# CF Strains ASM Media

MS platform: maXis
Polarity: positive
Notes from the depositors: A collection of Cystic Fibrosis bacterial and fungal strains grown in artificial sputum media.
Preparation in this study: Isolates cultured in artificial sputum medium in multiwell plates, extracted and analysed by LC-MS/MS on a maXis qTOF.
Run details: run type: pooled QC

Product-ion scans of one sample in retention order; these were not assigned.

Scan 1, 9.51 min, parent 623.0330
strong (>30%): 540.0042 623.0302
medium (5-30%): 95.0820 145.9985 184.9768 229.8433 244.7885 246.9211 254.9246 264.2718 283.2844 287.9497 289.9470 308.9483 327.9716 329.9590 353.9582 371.9747 393.9719 413.9837 415.3385 455.9879 475.9930 476.0404 477.9878 478.0463 496.0040 510.7450 515.3149 541.0034 552.8320 558.0255 559.0131 564.2054 602.0338 620.3710

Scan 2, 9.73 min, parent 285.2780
strong (>30%): 175.0618
medium (5-30%): 71.0218 88.0731 131.0831 131.8875 133.0500 136.0244 146.0594 147.0697 149.1353 158.0602 161.0154 164.8442 166.8256 174.0522 175.0982 176.0683 186.0539 187.0563 188.0665 189.0743 200.0723 202.0837 215.0859 217.0964 220.8675 233.9024 244.8787
weak (<5%): 62.9411 215.8942 266.2514

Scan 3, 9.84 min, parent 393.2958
strong (>30%): 149.0213
medium (5-30%): 86.1049 93.0691 112.1206 121.0283 129.0473 133.1028 141.1020 150.0253 172.0811 184.0642 184.8850 185.0824 189.1256 209.1051 223.0948 223.8883 294.2119 305.1685 391.2170 393.2964

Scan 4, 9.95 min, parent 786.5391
strong (>30%): 184.0721
medium (5-30%): 117.0883 123.8370 124.0846 133.0867 157.1093 167.9057 175.1326 185.0754 186.1210 187.1188 195.0071 203.1205 215.1406 233.1726 244.1571 264.1730 284.8233 302.2017 302.7042 307.2065 319.2130 321.2050 447.2316 462.7585 518.3290 543.1669 618.5143 663.4529 723.5117 724.4946 751.6033 782.5768 783.5735 784.5848 786.5397

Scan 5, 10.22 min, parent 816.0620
strong (>30%): 184.0705 215.1408 634.6175 796.6688
medium (5-30%): 86.0920 89.0609 115.0750 117.0885 175.1338 184.1046 185.0706 186.0734 186.1186 223.8763 245.9251 261.1705 264.1796 265.2566 274.1849 282.1685 292.2193 302.2445 487.3322 519.4296 576.5108 577.5419 591.4982 604.4231 635.6138 677.5077 752.3177 756.5458 760.6226 778.4094 797.6784 813.0836

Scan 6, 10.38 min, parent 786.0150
strong (>30%): 87.0413 145.0879 184.0716 200.1211 203.1253 229.1442 258.1606 782.5607 783.5593
medium (5-30%): 158.0551 177.0818 185.1119 186.0733 186.1167 196.1413 197.1169 233.1731 261.1678 264.1798 287.1825 288.1833 316.2026 319.2046 332.1266 349.2546 389.2387 417.2529 589.3821 617.5070 672.6007 689.6481 723.5455 767.9641 768.3978 768.6268 783.1655

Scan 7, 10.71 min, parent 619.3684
strong (>30%): 252.2637 264.2687 331.9594 353.9501 393.9615 415.9681 455.9932 477.9930 540.0104 558.0211 616.5861 617.5149 619.3663
medium (5-30%): 99.9939 125.9835 168.0787 177.1272 184.9664 219.0343 224.2487 224.9846 245.9443 265.2656 272.9265 288.0227 292.9148 299.2872 351.9596 395.9710 453.2941 476.0038 493.2875 549.3008 559.5221 573.3567 617.4330

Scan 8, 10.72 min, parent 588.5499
strong (>30%): 115.0742 117.0875 127.1442 181.1553 189.9881 203.1295 215.1476 242.2825 248.1282 263.0924 277.1727 281.2983 291.2094 301.1334 313.2081 326.9996 406.3263 444.5212 445.2549 457.2769 479.0214 481.4216 486.4373 550.3962 558.0287 584.6686 585.4860 586.4099 586.4821 586.5653 588.5533

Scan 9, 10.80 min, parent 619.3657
strong (>30%): 393.9733 477.9926 540.0090 619.3661
medium (5-30%): 105.9849 163.0120 181.0509 227.9880 270.0060 282.2825 285.9447 290.9296 309.9482 329.9548 333.9540 336.9484 349.9521 353.9541 391.9770 404.1372 413.9776 415.9631 416.9531 436.0288 453.2091 455.9833 460.9566 475.9940 478.9814 496.0046 537.6089 541.0090 558.0264 573.3524 616.5922 617.5923

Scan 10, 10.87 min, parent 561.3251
strong (>30%): 282.2722 559.3812 559.5174 561.3253
medium (5-30%): 137.0165 159.1070 235.1268 235.2030 247.2211 264.2775 271.1954 299.3101 309.3155 310.3082 327.3305 425.1440 439.1855 443.7464 463.3032 470.3167 473.4084 476.1849 515.3297 516.4542 516.9828 536.8815 543.5717 545.3621 548.4163 554.3303 556.7056 558.4748 558.5692 558.7383 559.1707 559.4293

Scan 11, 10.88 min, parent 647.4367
strong (>30%): 264.2682
medium (5-30%): 138.1427 147.1180 164.9290 177.0532 180.8960 190.8934 191.1050 227.1276 233.8089 252.2621 262.2536 265.2729 265.3026 279.2319 280.2592 282.2751 282.3104 283.2890 285.3370 305.2664 343.1473 366.1711 371.1634 372.2403 533.5887 546.4675 548.4582 549.4968 573.5185 588.5639 643.5181 644.4614 644.5422 645.4900 647.4338

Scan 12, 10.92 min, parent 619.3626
strong (>30%): 477.9922 540.0020 558.0171 619.3661
medium (5-30%): 97.9921 153.0496 190.9669 204.9716 212.9803 250.2519 264.2654 265.2693 269.9910 270.9883 282.3286 285.9508 287.9409 301.8608 331.9510 349.9680 354.9483 373.9617 393.9745 411.9825 435.9848 455.9826 456.9993 475.9867 494.0458 520.0047 521.2702 547.1489 559.0748 559.5167 605.3172 617.5731

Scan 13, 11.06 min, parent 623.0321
strong (>30%): 477.9922 540.0065 558.0133 623.0297
medium (5-30%): 97.0637 125.9928 184.9636 207.1037 236.2404 252.2659 262.2544 264.2654 268.9834 280.3088 283.2820 331.9446 333.9447 351.9507 352.9445 357.7296 393.9704 398.9546 413.9755 455.9888 457.9956 475.9899 476.9784 493.3446 517.1992 518.7872 520.0104 570.3801 602.0364 603.5054 620.3752 621.4143

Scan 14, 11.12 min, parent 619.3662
strong (>30%): 264.2667 477.9865 540.0041 558.0093 619.3663
medium (5-30%): 80.9458 181.0827 186.9639 208.9650 228.9702 263.2531 268.9276 269.9326 287.9516 310.9810 331.9474 333.9576 336.9512 352.9440 353.9605 363.2979 371.9594 391.1787 413.9694 415.9829 417.9556 455.9866 456.9784 476.0041 477.0038 519.9779 528.6625 541.0146 616.4260 616.5577 617.4716

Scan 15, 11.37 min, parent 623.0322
strong (>30%): 477.9891 540.0049 620.3726 623.0310
medium (5-30%): 148.9606 186.9639 190.9863 204.9834 206.9690 208.0600 217.0817 225.9333 236.2401 243.9526 246.9236 248.0024 250.2458 290.9272 311.3001 332.9388 333.9501 352.9590 371.9709 382.3401 393.9790 394.9728 413.9785 475.9904 526.1016 541.0089 558.0200 559.0230 563.6106 600.8509 609.8303 620.6035

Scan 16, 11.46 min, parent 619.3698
strong (>30%): 540.0065 558.0182 619.3674
medium (5-30%): 170.9749 172.9404 250.9731 262.2471 264.2673 286.9979 312.3010 320.2160 329.9573 351.9623 373.9678 375.2952 393.9792 410.4478 413.7567 413.9792 417.2374 429.3593 434.0015 455.9856 456.9781 475.9962 477.9978 490.0345 496.9985 510.1486 518.7149 573.3583 574.3694 608.2126 616.5703 617.4726 617.5471

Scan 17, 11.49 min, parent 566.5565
strong (>30%): 264.2695 265.2755 282.2794 284.2968 310.3118
medium (5-30%): 77.0014 116.9090 120.9937 157.0774 159.9530 206.1523 209.0451 218.9783 237.2331 240.1276 252.2700 254.2400 254.2780 278.2725 278.7701 281.2928 283.2804 302.2935 309.3280 311.3181 327.3317 328.3525 401.0065 427.9231 465.3375 465.3675 518.3303 527.4166 530.5274 564.5137 564.6316

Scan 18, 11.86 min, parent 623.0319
strong (>30%): 110.9930 137.0533 174.0999 203.0694 204.9689 248.9815 354.8808 394.0102 395.9816 415.9744 457.9910 475.9863 477.9911 540.0082 541.0000 542.0275 558.0159 620.3676 623.0276
medium (5-30%): 125.9876 167.9983 212.2353 249.9626 289.9378 332.9312 335.9339 393.9628 396.1834 396.9712 416.9738 436.9622 479.0243 513.2499 559.0136 591.3815 619.3686

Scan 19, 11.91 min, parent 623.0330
strong (>30%): 393.9812 455.9745 540.0110 620.3663 623.0350
medium (5-30%): 87.0373 126.0014 127.0052 173.0032 182.9685 212.9159 233.1739 239.0937 264.2632 267.9446 291.9663 319.2209 329.9553 343.8250 372.9461 373.9680 415.9785 433.8361 455.1837 459.0341 475.9929 476.9875 496.0021 541.0300 558.0174 567.0480 574.3611 582.0045 619.3492 619.4466 621.4073

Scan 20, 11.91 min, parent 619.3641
strong (>30%): 475.9900 540.0070 619.3663
medium (5-30%): 103.0000 132.9792 140.9700 142.0981 152.8804 182.9658 218.9225 227.2054 241.9423 258.1568 262.2838 264.2965 283.2755 333.9595 351.9484 374.9758 391.9832 393.9634 409.9930 411.9716 413.9807 416.9777 430.9674 457.9875 458.4338 466.5052 515.3221 515.4561 558.0174 559.4948 609.5274 616.8371 617.3655

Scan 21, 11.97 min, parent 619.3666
strong (>30%): 558.0160 619.3665
medium (5-30%): 136.0593 169.9548 229.9250 233.0067 244.9225 264.2637 268.9898 269.9296 271.9386 291.9966 298.8022 330.1810 331.0015 351.0089 356.9742 386.9954 415.9793 416.1010 417.2655 455.9910 458.0052 475.9890 477.9948 481.8399 492.3559 540.0086 540.2299 540.4470 546.3505 556.5078 570.3752 573.3621 616.5905 617.5775

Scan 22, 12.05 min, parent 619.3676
strong (>30%): 455.9948 477.9855 540.0031 558.0041 619.3623
medium (5-30%): 169.9936 178.1417 239.1364 262.2513 264.2800 279.2745 284.8129 287.9447 289.9384 301.1779 304.1242 327.2005 331.9786 336.9445 352.0524 377.8834 415.9583 421.2502 475.9913 495.0015 503.2885 519.3214 532.9681 541.0103 542.0146 559.0334 573.3584 579.5123 602.0752 617.3203 617.5722

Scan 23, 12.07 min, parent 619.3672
strong (>30%): 540.0178 619.3679
medium (5-30%): 118.0921 177.0533 191.1380 193.9542 200.9906 237.0970 279.1223 289.9152 289.9456 311.8835 331.9539 336.3361 350.9536 357.2828 368.8768 371.9681 391.3607 394.0038 413.9715 414.9708 455.3833 457.9873 461.3200 472.9587 477.9873 490.3034 540.9841 558.0108 573.3708 575.3754 578.0308 596.5529 617.4189

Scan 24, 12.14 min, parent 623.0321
strong (>30%): 395.9611 413.9772 455.9844 475.9857 477.9840 540.0116 558.0104 619.3518 620.3674 623.0317
medium (5-30%): 144.9819 250.9726 265.9465 269.9651 290.9262 334.2057 353.0003 353.9604 373.9670 391.9574 393.9741 415.9645 416.2545 416.9580 457.9859 466.2459 478.9890 555.4149 565.4430 574.3584 604.1931 614.8722 619.6133 620.1428 620.4795 621.4900

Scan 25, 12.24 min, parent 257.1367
strong (>30%): 147.0678 175.0619 188.0692
medium (5-30%): 93.0558 101.9555 104.0517 106.0584 107.0703 117.0745 118.0704 129.0569 130.0643 133.0489 142.0673 144.0764 144.1194 146.0583 157.0848 159.0417 161.0838 162.0528 167.0725 170.0819 172.0818 176.0652 184.0699 186.0536 187.0648 195.0769 200.0643 201.0778
weak (<5%): 174.0611 189.0774 223.8737 230.1181 240.1245

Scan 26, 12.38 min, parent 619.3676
strong (>30%): 617.5902 619.3649
medium (5-30%): 123.0445 162.0517 196.2004 245.9351 269.9366 274.9303 288.9243 290.9231 291.9394 292.9184 295.3116 304.9435 318.9867 323.3257 332.9954 336.9415 338.3441 352.9376 354.9421 415.2263 443.3864 455.9839 457.9873 458.9620 476.9965 477.9902 495.9847 537.0291 540.0042 540.0155 540.9934 559.0392 573.3472 586.5018

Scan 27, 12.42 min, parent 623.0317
strong (>30%): 540.0110 619.3608 620.3746 623.0364
medium (5-30%): 230.9756 235.2458 245.9382 270.9795 274.2551 277.1762 282.2829 284.2803 289.0021 289.1981 291.9304 321.7656 331.9531 333.9489 336.9850 344.2751 354.9496 393.9745 395.3782 395.7894 434.9629 454.9338 456.0091 475.9984 477.9854 478.9870 558.0150 568.7396 614.7510 619.5798 619.5934 620.6152

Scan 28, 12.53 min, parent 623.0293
strong (>30%): 174.9588 201.9663 288.9404 381.2717 477.9900 540.0087 558.0095 619.3621 620.3719 623.0359
medium (5-30%): 146.9946 205.9836 260.1595 264.2765 266.8518 280.2418 282.9003 307.1230 307.1927 331.9515 338.2993 347.9649 352.9403 413.9884 431.4948 455.9761 458.9863 478.9672 499.9845 503.2836 515.3241 549.3788 553.4913 563.0398 584.6770 619.5739

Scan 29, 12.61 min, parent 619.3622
strong (>30%): 616.5824 619.3641
medium (5-30%): 90.9715 115.9650 145.0250 179.2098 206.1063 212.9080 226.9504 242.8486 270.9395 289.9382 311.2090 327.9811 330.9542 336.9553 352.9292 393.9575 415.9749 476.0060 477.9991 479.0075 520.9667 536.8066 537.4655 540.0140 561.3291 571.6383 573.3582 575.3800 591.6385 599.7553 616.2042 616.9989 617.4389 617.5879

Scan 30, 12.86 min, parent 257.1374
strong (>30%): 146.0591 147.0656 175.0621
medium (5-30%): 95.0937 104.0516 106.0605 119.0702 129.0564 130.0600 132.0751 133.0547 139.0832 139.8391 146.0827 158.0928 159.0891 160.0005 161.0558 162.0513 175.0325 176.0693 176.8069 186.0531 187.0536 188.0706 189.0819 202.0808 216.1398 231.1411 255.1183
weak (<5%): 111.0203 157.0771 174.9089 188.1046 200.1034 222.0953

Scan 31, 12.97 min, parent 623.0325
strong (>30%): 252.2662 264.2673 289.9402 331.9559 415.9784 477.9950 540.0095 620.3734 623.0374
medium (5-30%): 82.0659 90.9755 97.0619 113.0595 165.0515 175.0277 226.9779 229.9253 282.2798 289.9964 310.9889 320.2590 349.9578 350.9499 383.0175 450.0118 456.1259 474.9711 476.9921 559.5234 581.7358 588.9643 619.3654 620.3130 620.5012 621.3730 621.4203

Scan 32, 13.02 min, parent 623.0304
strong (>30%): 264.2671 476.0000 539.9978 620.3647 623.0326
medium (5-30%): 188.0174 217.0731 225.9902 248.2437 252.2614 253.2770 261.0711 262.9760 265.2734 281.1279 282.2778 311.9514 335.1116 340.3571 357.1356 365.9802 393.9654 405.2766 415.9723 430.2985 449.2059 449.9308 456.0952 457.9821 458.0119 477.9962 558.0109 566.5739 619.3655 620.5940 621.3646

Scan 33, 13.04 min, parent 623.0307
strong (>30%): 264.2683 282.2791 540.0093 623.0336
medium (5-30%): 128.9934 158.9616 161.0183 181.9455 184.8962 185.9464 186.9616 209.9659 210.9175 226.9568 227.9822 232.9949 252.2646 265.2676 267.2780 268.9804 274.9335 284.9777 310.0150 333.9487 364.3549 385.1874 413.9656 457.9786 477.9890 481.9409 540.1104 558.0157 559.3774 610.0184 619.3689 620.5258

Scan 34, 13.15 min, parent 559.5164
strong (>30%): 559.5182
medium (5-30%): 68.0105 90.9733 111.0875 150.9377 162.0135 163.9066 184.8905 184.9689 200.9480 218.9200 228.9615 237.0905 249.1781 278.1463 284.2664 301.0020 301.8061 312.9089 322.3001 364.9771 371.1743 426.1317 429.3096 452.3926 454.9542 507.8656 514.4406 515.3125 537.4705 541.5105 550.2185 556.4656 556.5802 557.3691 557.6339

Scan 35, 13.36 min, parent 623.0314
strong (>30%): 477.9879 540.0042 623.0303
medium (5-30%): 121.1005 154.9716 204.9778 228.9674 229.9792 265.2697 278.1793 288.9331 329.9649 332.9971 334.9551 351.9601 393.9718 411.9818 413.1016 413.9684 414.9815 415.9224 415.9712 455.9877 457.0026 457.9890 475.7416 475.9958 477.0653 478.9903 515.3335 540.0952 558.0193 558.0828 559.0330 601.6021 602.2995

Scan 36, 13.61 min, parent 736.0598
strong (>30%): 644.0112
medium (5-30%): 115.0339 195.0184 214.9113 223.0504 248.8894 250.9383 271.9156 282.2890 308.9340 406.0654 526.4897 534.8329 558.7938 566.7444 593.2888 596.8820 603.1487 608.8643 609.6297 611.3488 620.3169 623.0479 626.1329 627.7356 631.8063 638.7404 641.2850 642.8666 644.1144 645.0237 646.0152 653.2404 655.4116 666.8812 668.7151
